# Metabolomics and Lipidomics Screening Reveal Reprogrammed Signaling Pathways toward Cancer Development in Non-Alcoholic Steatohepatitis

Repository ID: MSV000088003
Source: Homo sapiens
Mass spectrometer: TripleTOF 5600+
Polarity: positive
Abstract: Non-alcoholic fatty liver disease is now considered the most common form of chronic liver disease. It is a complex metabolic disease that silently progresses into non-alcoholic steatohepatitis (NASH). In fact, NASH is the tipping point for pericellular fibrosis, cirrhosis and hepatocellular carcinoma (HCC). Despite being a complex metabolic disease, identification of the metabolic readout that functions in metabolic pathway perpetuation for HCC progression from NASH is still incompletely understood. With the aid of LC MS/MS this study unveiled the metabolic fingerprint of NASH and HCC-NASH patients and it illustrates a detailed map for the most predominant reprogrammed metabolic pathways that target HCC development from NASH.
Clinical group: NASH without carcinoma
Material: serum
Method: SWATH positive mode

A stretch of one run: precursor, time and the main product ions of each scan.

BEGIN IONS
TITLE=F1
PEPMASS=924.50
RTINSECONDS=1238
922.6791 745
922.5412 809
922.0040 463
921.6708 488
920.5270 462
916.5671 418
916.4321 414
914.5279 464
913.5662 508
911.5778 530
908.5731 530
907.5544 575
907.4505 460
907.2776 806
906.5251 482
906.2820 597
902.5590 574
900.5699 458
503.3228 999
490.3647 491
489.3640 559
481.3494 688
END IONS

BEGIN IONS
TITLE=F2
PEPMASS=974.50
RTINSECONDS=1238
971.6689 749
970.7007 415
967.6896 682
966.6074 479
965.6055 529
959.5804 414
957.5428 493
952.6658 459
535.2864 545
529.3369 491
527.3083 515
525.3029 417
523.3392 513
521.3278 378
519.2985 438
508.3690 565
507.3666 999
506.3199 385
503.3219 505
497.3132 380
489.3443 707
481.3304 456
END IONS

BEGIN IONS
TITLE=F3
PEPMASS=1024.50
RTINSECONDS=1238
1022.6437 999
1021.5986 456
1020.6172 523
1018.5509 548
1013.3550 452
1012.6631 863
1011.6887 522
1010.6487 500
1005.6401 544
1003.6635 454
1001.6572 497
820.5327 431
576.3688 427
567.2736 442
561.2933 524
547.3455 501
546.3356 651
543.2916 584
541.2723 517
535.2485 460
529.3289 425
527.3154 589
END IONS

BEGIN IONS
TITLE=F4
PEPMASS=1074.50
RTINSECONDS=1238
1071.6321 629
1070.8062 597
1070.5269 626
1069.6345 598
1067.5625 625
1065.5585 562
1063.6224 755
1062.8678 561
1061.6866 874
1060.6984 623
1058.6591 560
1057.6661 999
1054.7203 624
1053.6033 749
1053.5520 621
1053.3981 559
1052.6481 940
796.5301 625
603.3279 611
576.3631 787
561.3124 683
545.3052 875
END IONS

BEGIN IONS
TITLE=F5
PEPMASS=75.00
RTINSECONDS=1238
73.0641 21
72.0805 37
70.0671 25
69.0467 103
65.0380 60
61.0297 71
60.0809 31
60.0487 109
59.0502 999
58.0677 20
55.0530 35
53.0395 84
53.0022 127
51.0224 43
50.0148 24
END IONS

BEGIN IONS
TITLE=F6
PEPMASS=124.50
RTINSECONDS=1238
122.0978 330
121.0283 384
120.0799 104
119.0902 108
118.0862 702
114.0908 260
109.0103 185
108.0785 202
107.0739 223
93.0569 176
91.0562 233
79.0548 128
78.0374 103
77.0389 219
73.0639 384
72.0815 287
65.0393 653
60.0527 151
59.0717 215
59.0497 999
58.0656 884
53.0406 109
END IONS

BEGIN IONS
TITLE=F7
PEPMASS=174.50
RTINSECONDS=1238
171.1075 176
170.0933 245
164.1077 120
163.0399 98
162.1152 108
161.1275 118
158.1522 999
158.0952 300
156.0787 110
154.0861 101
150.0263 137
149.0225 547
135.1027 205
135.0425 164
133.0624 188
129.0686 100
107.0498 121
102.0885 160
91.0522 98
73.0640 133
57.0680 97
55.0535 124
END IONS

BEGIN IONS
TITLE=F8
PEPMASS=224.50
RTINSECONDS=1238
220.1781 356
219.1731 224
217.1075 132
207.1679 126
207.0344 119
205.1581 984
177.0550 144
161.1315 156
159.0644 218
149.0227 999
145.1021 196
135.1175 132
133.1012 169
129.0700 150
121.1017 135
119.0853 170
105.0671 157
95.0846 141
93.0672 170
91.0532 125
81.0700 129
79.0521 152
END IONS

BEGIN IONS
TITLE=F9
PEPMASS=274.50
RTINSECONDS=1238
270.2846 38
263.2390 20
256.3017 54
245.2286 21
205.0856 75
150.0274 131
149.0239 999
121.0293 36
107.0711 46
89.0602 25
57.0706 46
END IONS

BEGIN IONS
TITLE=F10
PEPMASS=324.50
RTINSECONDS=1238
321.2396 129
320.2919 299
319.2866 999
318.2529 132
317.1164 144
307.2632 159
305.2432 111
304.3008 204
301.1417 122
300.2982 131
269.2488 118
201.1481 165
199.1680 210
151.0977 544
147.0790 187
133.0892 144
119.0877 116
111.1153 150
109.1022 110
89.0610 169
69.0704 115
57.0703 245
END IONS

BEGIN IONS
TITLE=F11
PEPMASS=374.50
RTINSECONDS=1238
371.3159 121
367.2395 246
364.3092 266
363.3072 999
361.3634 331
360.3618 930
359.2945 108
357.2601 460
355.2726 105
347.2905 104
345.2741 100
341.2676 134
333.2738 210
327.2516 153
268.2964 150
201.1482 146
195.1211 230
149.0224 345
133.0853 215
129.0526 106
91.0526 97
89.0596 114
END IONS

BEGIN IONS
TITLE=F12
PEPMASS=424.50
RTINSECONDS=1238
421.3366 60
419.3164 93
415.3510 95
413.3410 79
408.3534 176
407.3488 396
405.3361 81
403.3566 114
403.2324 70
401.2840 122
391.3496 100
390.3479 404
389.3425 999
387.3220 59
371.3317 86
329.1608 97
259.1564 103
199.1696 81
185.0817 196
157.0144 87
139.0028 89
129.0191 148
END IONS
